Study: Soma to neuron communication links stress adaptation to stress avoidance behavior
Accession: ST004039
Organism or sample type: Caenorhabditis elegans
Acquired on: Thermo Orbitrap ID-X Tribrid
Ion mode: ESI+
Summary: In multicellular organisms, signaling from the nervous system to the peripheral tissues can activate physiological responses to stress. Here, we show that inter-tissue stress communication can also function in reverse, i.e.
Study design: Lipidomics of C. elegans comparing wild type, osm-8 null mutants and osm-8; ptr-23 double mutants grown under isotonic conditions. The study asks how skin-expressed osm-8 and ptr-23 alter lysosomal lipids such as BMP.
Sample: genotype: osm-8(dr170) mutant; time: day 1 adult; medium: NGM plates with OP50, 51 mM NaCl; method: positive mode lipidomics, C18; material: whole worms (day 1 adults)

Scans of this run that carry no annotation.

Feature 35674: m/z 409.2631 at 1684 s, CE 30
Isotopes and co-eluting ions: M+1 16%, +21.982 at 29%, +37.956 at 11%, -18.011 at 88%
++++ (above 70% of base peak):
75.4556	148.8279	159.7770

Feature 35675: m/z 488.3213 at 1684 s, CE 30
++++ (above 70% of base peak):
88.1122
+++ (30-70%):
53.5908	55.7463	67.8193	97.0646	255.4782	304.3939	391.3892

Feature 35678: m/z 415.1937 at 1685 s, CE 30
++++ (above 70% of base peak):
88.1118	119.0854
+++ (30-70%):
59.0602	77.0877	316.3036	386.8640

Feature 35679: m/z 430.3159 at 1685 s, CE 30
++++ (above 70% of base peak):
88.1122
+++ (30-70%):
53.4065	68.4883	131.4049	209.4683	226.7726	251.6148	253.8978

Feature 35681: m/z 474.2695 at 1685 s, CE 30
++++ (above 70% of base peak):
88.1119
+++ (30-70%):
74.0962	85.0999	87.8921	111.0783	167.8817	200.0897	417.4645

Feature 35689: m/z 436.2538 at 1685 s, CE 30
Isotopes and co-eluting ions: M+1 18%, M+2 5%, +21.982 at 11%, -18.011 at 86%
++++ (above 70% of base peak):
53.0694	294.7237	300.7859
+++ (30-70%):
94.1285

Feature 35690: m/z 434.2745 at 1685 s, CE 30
++++ (above 70% of base peak):
74.0964	88.1122
+++ (30-70%):
59.0602	97.0644	212.8901
++ (10-30%):
74.0738

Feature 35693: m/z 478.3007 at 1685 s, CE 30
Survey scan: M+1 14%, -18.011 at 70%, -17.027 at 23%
++++ (above 70% of base peak):
88.1124	97.0650
+++ (30-70%):
155.1484	222.0843	261.0982	302.2444	322.8866

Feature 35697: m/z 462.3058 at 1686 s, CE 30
++++ (above 70% of base peak):
88.1119
+++ (30-70%):
59.0604	97.0643	102.1276	300.1918
++ (10-30%):
57.9315	121.1012

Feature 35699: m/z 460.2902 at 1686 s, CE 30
++++ (above 70% of base peak):
88.1118
+++ (30-70%):
59.0605	74.0964	112.9223	123.0810	130.9517

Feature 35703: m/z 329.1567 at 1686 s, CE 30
++++ (above 70% of base peak):
68.8210	75.8128	137.0574	155.1460	160.6104	228.3295	247.1766

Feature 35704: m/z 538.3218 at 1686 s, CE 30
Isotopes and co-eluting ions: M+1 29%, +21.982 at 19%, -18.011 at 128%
++++ (above 70% of base peak):
58.9272	123.0811	223.1314	241.0237

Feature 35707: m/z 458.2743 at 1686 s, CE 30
++++ (above 70% of base peak):
88.1116
+++ (30-70%):
108.5288	162.1704	223.6455

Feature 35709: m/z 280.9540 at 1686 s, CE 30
++++ (above 70% of base peak):
104.9922
++ (10-30%):
81.9185	227.7750

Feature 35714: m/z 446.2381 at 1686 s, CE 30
++++ (above 70% of base peak):
88.1120
+++ (30-70%):
95.3320	102.1281
++ (10-30%):
82.1717	140.5918	229.5318	260.7843

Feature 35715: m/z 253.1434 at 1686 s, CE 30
++++ (above 70% of base peak):
57.8200	168.4269	180.8883

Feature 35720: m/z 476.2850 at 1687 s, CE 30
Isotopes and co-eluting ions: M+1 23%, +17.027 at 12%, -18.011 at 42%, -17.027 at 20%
++++ (above 70% of base peak):
88.1117
+++ (30-70%):
59.0604	74.0960	99.0437	310.1248

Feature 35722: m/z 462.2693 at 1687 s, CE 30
++++ (above 70% of base peak):
88.1118
+++ (30-70%):
81.0232	99.0437	102.1275	124.0665	137.1115	309.8155	318.7301	364.8041

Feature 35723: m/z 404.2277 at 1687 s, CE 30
++++ (above 70% of base peak):
88.1118	99.0443
+++ (30-70%):
74.0969	75.9673	98.9501	101.0126	101.0264	115.0759	121.1015	221.9766

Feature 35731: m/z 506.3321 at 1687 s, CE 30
++++ (above 70% of base peak):
88.1120	95.0856	97.0646	103.8996	121.1012

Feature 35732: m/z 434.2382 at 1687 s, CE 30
++++ (above 70% of base peak):
74.0962	88.1119
+++ (30-70%):
55.9261	87.0037	101.0594	103.8914	109.0647	113.0592	191.9300

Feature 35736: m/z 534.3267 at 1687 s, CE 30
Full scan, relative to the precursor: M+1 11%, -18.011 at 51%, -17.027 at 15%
++++ (above 70% of base peak):
59.9396	99.9131	404.2640

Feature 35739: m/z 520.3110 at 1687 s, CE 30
++++ (above 70% of base peak):
59.0605	88.1117	97.0645	123.0797
+++ (30-70%):
81.9630

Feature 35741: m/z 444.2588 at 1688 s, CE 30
++++ (above 70% of base peak):
88.1121
++ (10-30%):
84.9195	160.9354	326.6546

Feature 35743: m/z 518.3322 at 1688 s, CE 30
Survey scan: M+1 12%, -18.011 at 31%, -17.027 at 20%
++++ (above 70% of base peak):
66.5351	88.1120	185.3457	223.4485
+++ (30-70%):
94.8430	106.2535	171.3105

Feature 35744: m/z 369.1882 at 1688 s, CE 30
++++ (above 70% of base peak):
193.9084	209.0792	280.7487	359.7194

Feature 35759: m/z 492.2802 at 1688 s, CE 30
++++ (above 70% of base peak):
59.0604	88.1121
+++ (30-70%):
99.0446	257.9919	271.0319	388.2225

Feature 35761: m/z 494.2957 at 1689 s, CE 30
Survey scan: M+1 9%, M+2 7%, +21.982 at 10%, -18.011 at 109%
++++ (above 70% of base peak):
55.8072	60.2303	61.2096	112.2914	268.0143	413.3120

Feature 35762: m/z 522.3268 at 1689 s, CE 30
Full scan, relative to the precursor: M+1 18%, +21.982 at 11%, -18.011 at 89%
++++ (above 70% of base peak):
88.1121
+++ (30-70%):
73.8768	99.0436	101.0603	270.0328	397.4412	480.9007

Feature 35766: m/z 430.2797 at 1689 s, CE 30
++++ (above 70% of base peak):
88.1120
+++ (30-70%):
69.3689	164.5311	217.6810

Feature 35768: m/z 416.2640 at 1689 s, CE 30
++++ (above 70% of base peak):
88.1122
+++ (30-70%):
86.8627	102.1281	150.8884	262.8089

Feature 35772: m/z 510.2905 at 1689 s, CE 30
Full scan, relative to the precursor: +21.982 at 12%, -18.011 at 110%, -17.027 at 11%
++++ (above 70% of base peak):
62.7146	87.6191	90.2827	136.1970	159.9516

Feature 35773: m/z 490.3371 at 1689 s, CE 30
++++ (above 70% of base peak):
88.1122
+++ (30-70%):
95.0855	133.9862
++ (10-30%):
94.8917

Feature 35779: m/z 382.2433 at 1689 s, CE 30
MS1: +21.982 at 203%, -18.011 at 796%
++++ (above 70% of base peak):
51.1659	54.3999	58.7510	66.6104	94.0140	95.6532	142.6514

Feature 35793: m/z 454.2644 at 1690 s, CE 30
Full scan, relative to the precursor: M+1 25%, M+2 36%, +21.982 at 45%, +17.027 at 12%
++++ (above 70% of base peak):
62.5470	63.6416	120.8268	158.9764	274.0466	299.5865

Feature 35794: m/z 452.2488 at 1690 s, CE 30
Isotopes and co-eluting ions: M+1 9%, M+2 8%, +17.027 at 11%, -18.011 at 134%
++++ (above 70% of base peak):
99.0447	123.0462	141.0918	145.1828	205.9491	244.1881	257.0638	313.3185	379.3517	438.1483

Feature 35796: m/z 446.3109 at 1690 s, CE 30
++++ (above 70% of base peak):
88.1119
+++ (30-70%):
97.0642	100.9323	102.1278	188.2190	378.3157

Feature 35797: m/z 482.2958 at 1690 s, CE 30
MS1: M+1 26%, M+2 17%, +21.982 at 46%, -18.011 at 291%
++++ (above 70% of base peak):
72.0947	90.2132	110.9335	114.6667	307.2201

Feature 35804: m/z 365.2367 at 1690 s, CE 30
++++ (above 70% of base peak):
90.8865	123.0802	168.8522	194.7795	213.8675

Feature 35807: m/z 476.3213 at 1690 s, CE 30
++++ (above 70% of base peak):
88.1120	446.3092
+++ (30-70%):
80.0937	196.9373	196.9648	283.9858

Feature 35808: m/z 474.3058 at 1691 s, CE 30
++++ (above 70% of base peak):
88.1121
+++ (30-70%):
65.3636	65.8047	93.5618	126.4071	158.5548	227.6525	230.3773	247.7132

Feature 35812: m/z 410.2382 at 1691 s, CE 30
++++ (above 70% of base peak):
59.6420	97.0643	260.1259
+++ (30-70%):
86.7083

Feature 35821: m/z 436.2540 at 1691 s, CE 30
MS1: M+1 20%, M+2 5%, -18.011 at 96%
++++ (above 70% of base peak):
99.0439
+++ (30-70%):
97.0647

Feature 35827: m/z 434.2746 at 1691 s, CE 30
++++ (above 70% of base peak):
88.1117
+++ (30-70%):
59.0604	74.0963	99.0437	204.8629

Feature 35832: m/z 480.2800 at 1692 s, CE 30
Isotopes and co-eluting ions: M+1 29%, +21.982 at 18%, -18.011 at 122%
++++ (above 70% of base peak):
56.9629	88.1120	123.0803	222.8286	223.9305	244.7365	432.3059	455.3150	466.4058	477.8467

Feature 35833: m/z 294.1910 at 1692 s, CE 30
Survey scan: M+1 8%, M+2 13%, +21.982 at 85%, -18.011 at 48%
++++ (above 70% of base peak):
60.6172	61.6121	107.0882	224.3698

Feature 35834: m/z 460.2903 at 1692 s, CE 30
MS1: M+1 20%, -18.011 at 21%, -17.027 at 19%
++++ (above 70% of base peak):
59.0604	74.0965	88.1118
+++ (30-70%):
82.9941	97.0645	259.3247	264.1402	266.7403	309.2325

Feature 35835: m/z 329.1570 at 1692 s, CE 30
++++ (above 70% of base peak):
60.4258	132.6084	137.0575

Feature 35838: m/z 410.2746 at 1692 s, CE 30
++++ (above 70% of base peak):
97.0647	118.1380	273.3977

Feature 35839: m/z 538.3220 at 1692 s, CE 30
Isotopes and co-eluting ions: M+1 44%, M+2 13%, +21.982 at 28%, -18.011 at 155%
++++ (above 70% of base peak):
92.0001	99.0432	145.9916	264.8308	272.2892	321.0375

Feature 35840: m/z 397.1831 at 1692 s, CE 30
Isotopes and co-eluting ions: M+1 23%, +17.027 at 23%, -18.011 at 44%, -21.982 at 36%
++++ (above 70% of base peak):
51.4028	57.2048	94.6888	251.5490

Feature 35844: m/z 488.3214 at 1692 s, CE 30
++++ (above 70% of base peak):
88.1120
+++ (30-70%):
59.0601	67.9581	111.4064	202.3214	275.5819

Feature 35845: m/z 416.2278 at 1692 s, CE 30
++++ (above 70% of base peak):
88.1119
+++ (30-70%):
66.9043	74.0965	132.9687	218.7525

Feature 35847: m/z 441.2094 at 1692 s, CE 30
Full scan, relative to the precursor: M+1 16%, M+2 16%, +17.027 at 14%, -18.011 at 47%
++++ (above 70% of base peak):
123.0417	153.7412	239.5980	293.0323
+++ (30-70%):
50.4242	80.5395	89.2310

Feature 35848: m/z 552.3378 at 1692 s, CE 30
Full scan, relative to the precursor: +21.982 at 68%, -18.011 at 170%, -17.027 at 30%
++++ (above 70% of base peak):
100.2253	120.1780	185.3033	282.4308	282.8283	346.1820

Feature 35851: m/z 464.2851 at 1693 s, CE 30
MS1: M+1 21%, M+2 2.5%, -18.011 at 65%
++++ (above 70% of base peak):
101.0583	113.0593	123.0801	175.8138	452.4847

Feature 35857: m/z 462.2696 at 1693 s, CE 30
++++ (above 70% of base peak):
88.1119
+++ (30-70%):
97.0651	338.2061
++ (10-30%):
198.9365

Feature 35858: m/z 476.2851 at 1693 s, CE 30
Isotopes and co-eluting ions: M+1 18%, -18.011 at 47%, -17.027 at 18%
++++ (above 70% of base peak):
74.0965	97.0644	98.7965	108.1553	112.7695	128.4332	179.4725
+++ (30-70%):
61.5292

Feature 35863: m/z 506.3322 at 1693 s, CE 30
++++ (above 70% of base peak):
88.1119
+++ (30-70%):
59.0600	97.0648	176.8402	248.0096

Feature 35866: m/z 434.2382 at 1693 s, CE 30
++++ (above 70% of base peak):
74.0965	88.1121
+++ (30-70%):
53.0475	59.0605	97.0650	100.1293	176.9102

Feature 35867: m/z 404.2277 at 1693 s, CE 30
++++ (above 70% of base peak):
88.1121
+++ (30-70%):
52.2437	54.1140	60.4909	105.1648	113.0589	125.3701	156.3239

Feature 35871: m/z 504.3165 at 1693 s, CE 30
++++ (above 70% of base peak):
88.1120
+++ (30-70%):
59.0601	99.0438	116.0704	123.0809

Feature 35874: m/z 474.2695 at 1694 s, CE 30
++++ (above 70% of base peak):
88.1119	97.0647
+++ (30-70%):
102.1271	463.0079

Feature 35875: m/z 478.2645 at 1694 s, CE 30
++++ (above 70% of base peak):
59.0604	97.0647	116.0883	320.5653

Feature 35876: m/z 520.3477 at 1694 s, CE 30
++++ (above 70% of base peak):
88.1120
+++ (30-70%):
99.0437	153.1403	183.9663	395.8861

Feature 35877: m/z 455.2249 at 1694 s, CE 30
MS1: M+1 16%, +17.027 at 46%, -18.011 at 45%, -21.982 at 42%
++++ (above 70% of base peak):
59.0604	302.3264	394.8997	397.6834

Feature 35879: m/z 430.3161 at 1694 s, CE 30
++++ (above 70% of base peak):
88.1118
+++ (30-70%):
60.2063
++ (10-30%):
51.1590	75.5684	101.1813	116.4346	120.7338	136.4836	283.3779

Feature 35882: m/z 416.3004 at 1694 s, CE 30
++++ (above 70% of base peak):
88.1120
+++ (30-70%):
74.0963	126.0894	243.1089	301.1000	358.8701

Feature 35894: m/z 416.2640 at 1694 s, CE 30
++++ (above 70% of base peak):
88.1119
+++ (30-70%):
59.6511	63.7216	69.5252	74.0961	81.5004	94.3668

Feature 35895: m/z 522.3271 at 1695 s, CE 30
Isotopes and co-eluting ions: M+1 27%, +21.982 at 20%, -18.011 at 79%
++++ (above 70% of base peak):
88.1120	97.0648
+++ (30-70%):
230.8470	274.9505

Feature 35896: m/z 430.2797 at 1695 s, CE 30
++++ (above 70% of base peak):
88.1120
+++ (30-70%):
55.5889	91.8014	101.4361	139.5390	263.5122	368.3079	420.1129

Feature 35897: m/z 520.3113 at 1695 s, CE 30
++++ (above 70% of base peak):
88.1118
+++ (30-70%):
97.0647	115.0746	131.0681	184.1383	284.1873

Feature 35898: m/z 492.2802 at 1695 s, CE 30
++++ (above 70% of base peak):
88.1121	99.0442	123.0804
+++ (30-70%):
59.0603	178.1108	344.1347

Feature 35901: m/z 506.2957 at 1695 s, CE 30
++++ (above 70% of base peak):
88.1119
+++ (30-70%):
58.9538	97.0645	99.0443	208.9445	489.7491

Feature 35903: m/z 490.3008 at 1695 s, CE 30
++++ (above 70% of base peak):
88.1122
+++ (30-70%):
59.0604	64.9111	77.9660	312.3819	368.1088

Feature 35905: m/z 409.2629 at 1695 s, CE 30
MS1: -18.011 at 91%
++++ (above 70% of base peak):
57.8974	60.9745	89.7819	123.4744	158.7834

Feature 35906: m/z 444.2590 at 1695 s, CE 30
++++ (above 70% of base peak):
88.1120
+++ (30-70%):
68.9679	74.0962	263.1885

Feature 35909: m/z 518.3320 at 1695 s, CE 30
++++ (above 70% of base peak):
59.0603	64.0421	97.0648
+++ (30-70%):
59.4045	66.2213	79.2840	138.6335	147.6315	158.7346	275.4187

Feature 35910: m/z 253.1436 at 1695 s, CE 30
++++ (above 70% of base peak):
154.2496	253.1461

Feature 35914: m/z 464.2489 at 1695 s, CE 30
++++ (above 70% of base peak):
97.0648	101.0590	177.9241	389.3438
+++ (30-70%):
409.2097

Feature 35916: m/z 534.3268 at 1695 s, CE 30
++++ (above 70% of base peak):
88.1116	106.1105	167.0166	174.1792

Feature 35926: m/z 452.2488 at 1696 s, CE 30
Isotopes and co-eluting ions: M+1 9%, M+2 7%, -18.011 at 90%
++++ (above 70% of base peak):
83.9029	115.9548	201.8105	220.1922

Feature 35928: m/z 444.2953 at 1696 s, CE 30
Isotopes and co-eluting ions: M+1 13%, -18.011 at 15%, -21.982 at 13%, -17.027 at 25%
++++ (above 70% of base peak):
88.1120
+++ (30-70%):
92.5087	216.5580

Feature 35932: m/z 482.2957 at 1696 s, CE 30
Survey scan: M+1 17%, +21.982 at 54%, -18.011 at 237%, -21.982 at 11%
++++ (above 70% of base peak):
64.8322	116.8301	131.7492	158.9758	273.4632

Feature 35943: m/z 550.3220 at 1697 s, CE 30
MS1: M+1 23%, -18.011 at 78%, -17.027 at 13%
++++ (above 70% of base peak):
59.0605	74.9948	97.0648	137.0800

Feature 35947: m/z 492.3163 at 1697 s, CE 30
++++ (above 70% of base peak):
54.6142	59.0603	82.5245	103.7126	269.5166	462.3541

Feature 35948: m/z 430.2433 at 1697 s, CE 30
++++ (above 70% of base peak):
88.1122
+++ (30-70%):
74.0964	123.0810
++ (10-30%):
399.4093

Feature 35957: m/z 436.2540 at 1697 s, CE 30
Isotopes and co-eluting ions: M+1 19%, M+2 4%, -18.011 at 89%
++++ (above 70% of base peak):
74.0962	123.7176	191.3922
+++ (30-70%):
61.6220	113.0593	115.8049	373.9271

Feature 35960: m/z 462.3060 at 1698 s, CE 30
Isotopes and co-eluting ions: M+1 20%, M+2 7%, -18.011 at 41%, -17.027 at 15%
++++ (above 70% of base peak):
88.1121
+++ (30-70%):
73.9344	97.0654	102.1272	123.0816	136.1188	337.7071	360.1366	402.7310

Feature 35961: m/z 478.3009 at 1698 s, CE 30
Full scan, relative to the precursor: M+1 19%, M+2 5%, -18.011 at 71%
++++ (above 70% of base peak):
59.0602	74.0963
+++ (30-70%):
56.9542	95.0850	97.0642	99.0434	315.9933

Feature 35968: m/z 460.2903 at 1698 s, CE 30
++++ (above 70% of base peak):
88.1120
+++ (30-70%):
59.0602	74.0962	119.0857	136.0543	389.1059

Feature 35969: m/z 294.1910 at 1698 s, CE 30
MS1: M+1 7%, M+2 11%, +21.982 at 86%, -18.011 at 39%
++++ (above 70% of base peak):
61.9889	67.3729	99.3850	112.3845	143.1513	160.4414	169.6718

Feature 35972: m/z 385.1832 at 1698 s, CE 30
++++ (above 70% of base peak):
88.1124	97.0646	109.0651	263.8295

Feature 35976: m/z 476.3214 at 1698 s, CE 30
++++ (above 70% of base peak):
59.0605	88.1118	115.0754
+++ (30-70%):
122.9395	153.9048	462.4993

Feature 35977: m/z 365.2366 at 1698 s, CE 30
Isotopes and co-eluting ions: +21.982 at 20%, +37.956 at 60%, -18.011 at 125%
++++ (above 70% of base peak):
59.0601	104.9920	127.6599
+++ (30-70%):
87.9281	135.5942	149.7374

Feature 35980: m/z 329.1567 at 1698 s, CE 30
++++ (above 70% of base peak):
68.9486	85.0746	105.0211	255.1212

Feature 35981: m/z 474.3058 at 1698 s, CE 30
++++ (above 70% of base peak):
88.1118
+++ (30-70%):
221.1035	284.9290	314.0489	458.2254

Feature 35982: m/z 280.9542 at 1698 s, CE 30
++++ (above 70% of base peak):
104.9917
++ (10-30%):
157.2261

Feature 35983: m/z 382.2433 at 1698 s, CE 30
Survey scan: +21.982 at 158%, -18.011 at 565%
++++ (above 70% of base peak):
55.0642	61.0415	65.7439	96.3396	269.7302

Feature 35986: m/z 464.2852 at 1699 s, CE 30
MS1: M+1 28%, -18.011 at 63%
++++ (above 70% of base peak):
97.0648
+++ (30-70%):
123.0806	139.0078	344.2815
